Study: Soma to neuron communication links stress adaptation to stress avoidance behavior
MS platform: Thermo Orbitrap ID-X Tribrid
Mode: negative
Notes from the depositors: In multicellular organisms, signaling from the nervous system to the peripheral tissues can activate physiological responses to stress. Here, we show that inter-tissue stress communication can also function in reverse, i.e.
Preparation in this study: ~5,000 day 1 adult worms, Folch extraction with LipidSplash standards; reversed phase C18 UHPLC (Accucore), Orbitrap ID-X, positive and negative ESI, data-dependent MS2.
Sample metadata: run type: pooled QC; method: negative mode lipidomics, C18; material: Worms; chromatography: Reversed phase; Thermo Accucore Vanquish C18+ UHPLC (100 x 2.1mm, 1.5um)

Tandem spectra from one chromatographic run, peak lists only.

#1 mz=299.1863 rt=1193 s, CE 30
```text
217.0041 : 1.000,
59.0140 : 0.852,
87.0093 : 0.307,
246.2423 : 0.253,
101.9515 : 0.235
```

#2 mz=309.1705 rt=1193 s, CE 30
```text
57.3644 : 1.000,
120.8266 : 0.954,
238.1676 : 0.940,
68.1671 : 0.910,
50.5364 : 0.883,
104.7088 : 0.844
```

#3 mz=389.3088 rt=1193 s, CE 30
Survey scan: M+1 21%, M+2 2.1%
```text
59.0138 : 1.000
```

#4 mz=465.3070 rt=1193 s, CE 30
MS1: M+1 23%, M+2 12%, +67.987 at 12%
```text
59.0138 : 1.000,
405.2859 : 0.445,
139.1802 : 0.054,
78.9450 : 0.053
```

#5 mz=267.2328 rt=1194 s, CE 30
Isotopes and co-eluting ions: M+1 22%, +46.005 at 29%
```text
267.2323 : 1.000,
218.2043 : 0.066,
186.0662 : 0.066,
250.0890 : 0.064,
116.0276 : 0.056
```

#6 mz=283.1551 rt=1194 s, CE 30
```text
283.2641 : 1.000,
283.1985 : 0.008,
283.3465 : 0.007
```

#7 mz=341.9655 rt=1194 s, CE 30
```text
112.9853 : 1.000,
59.0137 : 0.129,
68.9957 : 0.116,
101.8441 : 0.110,
138.4253 : 0.110,
83.2783 : 0.109,
78.4874 : 0.108,
86.1863 : 0.098,
95.6367 : 0.094
```

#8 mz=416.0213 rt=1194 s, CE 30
```text
59.0137 : 1.000,
143.0717 : 0.256,
54.9826 : 0.215,
342.7531 : 0.190
```

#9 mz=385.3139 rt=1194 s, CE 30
```text
369.2846 : 1.000,
59.0137 : 0.547,
385.3099 : 0.486,
197.1425 : 0.356,
76.0918 : 0.353
```

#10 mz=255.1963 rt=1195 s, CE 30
```text
255.2326 : 1.000,
255.1987 : 0.063,
255.1622 : 0.008,
255.1248 : 0.006
```

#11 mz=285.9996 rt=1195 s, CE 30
```text
59.0139 : 1.000,
51.9438 : 0.151,
102.8733 : 0.129
```

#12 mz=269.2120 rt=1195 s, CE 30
```text
269.2128 : 1.000,
240.8921 : 0.144
```

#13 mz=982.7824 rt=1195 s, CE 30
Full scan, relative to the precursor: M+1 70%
```text
267.2328 : 1.000,
281.2482 : 0.357,
269.2485 : 0.231,
295.2646 : 0.150,
255.2332 : 0.090,
253.2168 : 0.081,
268.2372 : 0.074,
283.2647 : 0.070,
296.2687 : 0.040,
320.1353 : 0.035,
207.9943 : 0.034,
344.1327 : 0.032
```

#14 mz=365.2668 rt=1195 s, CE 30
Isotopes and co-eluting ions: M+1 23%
```text
283.2628 : 1.000,
59.0138 : 0.190,
283.2269 : 0.161,
365.2678 : 0.125
```

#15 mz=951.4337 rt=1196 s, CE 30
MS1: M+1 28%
```text
100.9337 : 1.000,
306.7782 : 0.667,
555.1729 : 0.590,
750.5385 : 0.589,
497.4069 : 0.514,
150.1489 : 0.501
```

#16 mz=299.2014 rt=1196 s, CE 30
```text
299.1992 : 1.000,
59.0138 : 0.991,
217.0037 : 0.850,
87.0089 : 0.331,
253.1818 : 0.300,
149.1289 : 0.260
```

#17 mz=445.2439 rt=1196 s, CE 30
```text
59.0139 : 1.000,
100.1832 : 0.470,
85.8504 : 0.367,
133.6725 : 0.357,
74.4773 : 0.352,
54.5883 : 0.351,
51.4536 : 0.334,
164.9238 : 0.331,
58.0719 : 0.306
```

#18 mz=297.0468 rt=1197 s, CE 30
```text
297.0481 : 1.000,
246.1782 : 0.296,
59.0139 : 0.280
```

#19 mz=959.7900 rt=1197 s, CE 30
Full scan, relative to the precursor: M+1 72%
```text
156.9736 : 1.000,
233.8794 : 0.931,
116.2347 : 0.916
```

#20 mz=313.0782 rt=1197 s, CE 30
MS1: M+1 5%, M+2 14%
```text
91.0220 : 1.000,
92.0214 : 0.144,
253.9909 : 0.095,
120.8795 : 0.074
```

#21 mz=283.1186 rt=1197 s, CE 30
```text
283.2643 : 1.000,
282.2520 : 0.011,
283.1984 : 0.009,
283.3466 : 0.007
```

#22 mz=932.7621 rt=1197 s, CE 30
```text
764.2880 : 1.000,
124.7684 : 0.951
```

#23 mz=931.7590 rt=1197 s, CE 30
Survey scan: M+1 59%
```text
193.7016 : 1.000,
430.6648 : 0.971,
116.0697 : 0.953,
112.5199 : 0.932,
204.8025 : 0.932
```

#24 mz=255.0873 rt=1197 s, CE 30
```text
255.2328 : 1.000,
255.1992 : 0.056,
255.1626 : 0.009
```

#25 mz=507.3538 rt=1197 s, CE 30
```text
59.0138 : 1.000,
157.8185 : 0.364,
192.0357 : 0.326
```

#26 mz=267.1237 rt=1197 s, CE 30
```text
119.9285 : 1.000,
53.0268 : 0.943,
113.0533 : 0.798
```

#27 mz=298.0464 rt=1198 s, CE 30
```text
136.0430 : 1.000
```

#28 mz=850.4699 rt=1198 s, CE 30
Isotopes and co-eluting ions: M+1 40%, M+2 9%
```text
822.3788 : 1.000,
330.6011 : 0.963,
170.1506 : 0.826,
253.5101 : 0.814
```

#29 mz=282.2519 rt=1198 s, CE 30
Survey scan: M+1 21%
```text
282.2522 : 1.000,
76.9672 : 0.058,
154.9276 : 0.057,
104.1097 : 0.054
```

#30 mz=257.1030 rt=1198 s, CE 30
```text
257.1060 : 1.000,
83.0504 : 0.792
```
